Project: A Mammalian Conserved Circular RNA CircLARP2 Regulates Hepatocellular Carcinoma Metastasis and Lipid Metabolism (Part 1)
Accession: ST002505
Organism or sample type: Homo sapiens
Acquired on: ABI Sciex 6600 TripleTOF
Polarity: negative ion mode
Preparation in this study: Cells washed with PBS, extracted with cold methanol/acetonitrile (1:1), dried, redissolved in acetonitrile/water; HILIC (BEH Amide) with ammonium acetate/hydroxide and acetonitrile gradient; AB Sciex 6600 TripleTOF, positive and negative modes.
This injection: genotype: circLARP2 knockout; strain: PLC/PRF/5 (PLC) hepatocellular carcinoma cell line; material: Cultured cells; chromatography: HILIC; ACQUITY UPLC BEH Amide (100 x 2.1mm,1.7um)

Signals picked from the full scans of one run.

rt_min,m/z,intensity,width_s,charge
15.18,728.5582,2.4e5,11,-
15.18,861.5449,1.9e5,9,-
15.18,362.9423,1.8e5,58,-
15.18,278.9158,1.4e5,46,-
15.18,1040.8090,1.1e5,11,1
15.20,310.9322,1.1e6,100,1
15.20,304.9152,6.3e5,99,-
15.20,203.0603,5.4e5,102,1
15.20,988.7782,5.1e5,7,1
15.20,452.9246,5.1e5,32,-
15.20,817.6530,3.5e5,6,1
15.20,900.7101,3.2e5,14,-
15.20,514.8950,3.0e5,31,-
15.20,294.9544,1.9e5,99,-
15.20,926.7262,1.9e5,11,1
15.20,400.9104,1.8e5,47,-
15.20,264.9354,1.6e5,46,-
15.20,783.5265,1.5e5,17,-
15.20,352.9213,1.5e5,23,-
15.20,556.8835,1.4e5,48,-
15.20,308.9172,1.2e5,43,-
15.20,217.1126,1.1e5,107,-
15.20,336.9429,1.1e5,74,-
15.20,1082.7787,1.1e5,6,-
15.20,268.9551,1.1e5,58,-
15.20,1056.7650,1.0e5,6,1
15.20,284.9329,1.0e5,32,-
15.22,378.9198,9.4e5,97,1
15.22,384.9368,8.0e5,46,1
15.22,446.9076,4.5e5,94,-
15.22,520.9121,2.9e5,30,-
15.22,420.9085,2.3e5,32,-
15.22,332.9233,1.9e5,94,-
15.22,488.8962,1.9e5,28,-
15.22,440.8904,1.8e5,99,-
15.22,442.8958,1.7e5,42,-
15.22,232.9153,1.6e5,45,-
15.22,333.9395,1.5e5,67,-
15.22,890.7451,1.4e5,8,-
15.22,468.8985,1.2e5,24,-
15.22,414.8909,1.1e5,69,-
15.22,394.8927,1.0e5,93,-
15.22,683.6429,1.0e5,6,-
15.22,294.8863,9.7e4,41,-
15.23,930.7208,3.8e5,12,1
15.23,300.9032,2.2e5,46,-
15.23,588.9001,1.6e5,45,-
15.23,504.8674,1.1e5,27,-
15.23,572.8552,1.0e5,27,-
15.25,938.7626,4.1e5,9,1
15.25,971.7837,1.1e5,8,1
15.25,1006.7472,1.1e5,6,-
15.27,710.6265,3.9e5,7,-
15.27,1444.9431,9.6e4,10,-
15.29,964.7790,3.8e5,11,1
15.29,306.9202,3.6e5,45,-
15.29,436.8789,1.4e5,41,-
15.30,368.8910,2.1e5,44,-
15.30,997.8008,1.6e5,11,1
15.30,510.8837,1.1e5,27,-
15.32,374.9080,2.2e5,43,-
15.32,288.9539,1.1e5,43,-
15.32,708.6011,1.0e5,5,1
15.36,928.7408,1.2e5,18,1
15.38,1317.8930,4.0e5,10,1
15.38,722.6701,3.4e5,6,1
15.38,1339.8748,1.4e5,10,1
15.38,439.8900,1.0e5,42,-
15.40,876.7107,3.2e5,11,1
15.40,886.7398,3.0e5,6,1
15.40,1415.9049,1.0e5,10,1
15.41,710.6607,6.5e5,6,-
15.41,1433.8760,2.7e5,9,1
15.41,1394.9237,2.4e5,16,-
15.41,1501.8676,1.2e5,10,1
15.43,1365.8897,8.0e5,10,1
15.43,902.7252,3.2e5,17,1
15.45,650.6483,8.7e5,6,1
15.45,713.6444,8.4e5,7,1
15.45,764.6416,4.7e5,6,1
15.45,778.5612,2.5e5,9,1
15.45,810.6321,2.0e5,7,1
15.47,666.6432,5.0e5,6,1
15.47,812.6590,1.8e5,12,1
15.47,225.8977,1.4e5,49,-
15.48,1420.9409,3.9e5,15,-
15.48,734.6699,1.2e5,8,1
15.50,664.6278,3.1e5,6,1
15.50,740.6807,1.9e5,10,1
15.50,1441.9218,1.4e5,10,1
15.52,1391.9052,1.1e6,10,1
15.52,1459.8923,3.9e5,9,1
15.52,1527.8821,1.9e5,10,1
15.52,898.7388,1.7e5,8,1
15.52,1449.8631,1.1e5,9,1
15.52,1453.8759,1.0e5,10,1
15.54,982.7896,1.3e5,9,1
15.56,725.6446,8.2e5,7,1
15.56,776.6417,4.4e5,7,1
15.56,790.5612,2.4e5,7,1
